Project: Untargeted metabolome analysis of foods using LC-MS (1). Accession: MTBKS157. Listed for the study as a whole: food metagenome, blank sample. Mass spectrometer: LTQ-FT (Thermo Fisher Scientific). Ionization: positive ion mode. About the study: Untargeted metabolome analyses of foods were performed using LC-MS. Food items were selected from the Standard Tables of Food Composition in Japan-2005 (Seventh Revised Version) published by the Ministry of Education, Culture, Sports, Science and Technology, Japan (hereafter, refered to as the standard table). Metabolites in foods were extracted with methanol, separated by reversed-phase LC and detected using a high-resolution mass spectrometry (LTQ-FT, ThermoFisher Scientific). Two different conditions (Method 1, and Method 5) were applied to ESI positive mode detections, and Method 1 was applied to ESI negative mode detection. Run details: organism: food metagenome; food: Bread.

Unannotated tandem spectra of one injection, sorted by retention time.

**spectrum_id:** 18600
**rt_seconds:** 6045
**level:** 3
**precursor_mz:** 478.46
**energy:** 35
pk 184.093 10 / pk 283.643 9 / pk 295.354 2 / pk 391.771 6 / pk 419.222 100 / pk 419.870 26

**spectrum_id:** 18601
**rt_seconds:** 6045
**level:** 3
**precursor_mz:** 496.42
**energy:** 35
pk 419.330 100 / pk 437.333 9 / pk 478.351 15

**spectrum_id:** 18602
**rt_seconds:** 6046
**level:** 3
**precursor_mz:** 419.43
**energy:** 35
pk 140.877 6 / pk 149.068 10 / pk 164.952 9 / pk 166.953 15 / pk 209.194 4 / pk 211.001 8 / pk 221.167 7 / pk 223.187 4 / pk 277.341 3 / pk 319.270 3
pk 357.690 4 / pk 401.442 7 / pk 403.322 100

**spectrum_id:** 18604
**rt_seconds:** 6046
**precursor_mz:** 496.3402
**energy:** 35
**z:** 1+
pk 183.988 94 / pk 478.407 100

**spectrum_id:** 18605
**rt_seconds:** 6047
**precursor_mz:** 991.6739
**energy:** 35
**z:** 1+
pk 308.345 2 / pk 478.428 27 / pk 496.392 100 / pk 510.549 6 / pk 679.447 11

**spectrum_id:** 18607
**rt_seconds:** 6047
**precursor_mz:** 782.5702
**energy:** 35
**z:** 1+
pk 262.185 100 / pk 263.115 22 / pk 271.236 16 / pk 295.254 34 / pk 412.428 44 / pk 454.371 30 / pk 469.336 65 / pk 470.433 76 / pk 496.316 29 / pk 500.612 52
pk 514.586 21 / pk 518.442 36 / pk 593.051 45 / pk 599.575 43 / pk 665.805 43 / pk 678.358 46 / pk 690.481 31 / pk 725.829 85 / pk 738.906 54 / pk 747.183 54
pk 752.735 18 / pk 764.022 50

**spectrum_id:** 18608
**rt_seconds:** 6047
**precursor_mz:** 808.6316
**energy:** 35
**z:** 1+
pk 419.421 6 / pk 496.435 100

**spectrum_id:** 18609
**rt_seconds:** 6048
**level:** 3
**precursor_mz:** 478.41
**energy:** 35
pk 163.007 3 / pk 283.250 3 / pk 419.294 100

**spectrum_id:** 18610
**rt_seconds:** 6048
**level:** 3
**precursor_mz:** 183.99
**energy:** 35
pk 59.962 11 / pk 85.994 100 / pk 103.928 2 / pk 124.966 36 / pk 165.983 3

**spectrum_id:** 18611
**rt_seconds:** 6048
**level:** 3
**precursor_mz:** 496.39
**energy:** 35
pk 184.103 66 / pk 478.494 100

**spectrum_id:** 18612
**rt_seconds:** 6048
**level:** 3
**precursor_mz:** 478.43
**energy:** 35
pk 162.029 2 / pk 163.252 6 / pk 181.323 5 / pk 239.257 2 / pk 283.521 8 / pk 419.336 100

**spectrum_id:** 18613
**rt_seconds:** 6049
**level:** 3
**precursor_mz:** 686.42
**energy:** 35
pk 263.435 9 / pk 264.270 8 / pk 271.225 12 / pk 381.438 7 / pk 626.556 100 / pk 627.572 13 / pk 668.411 2
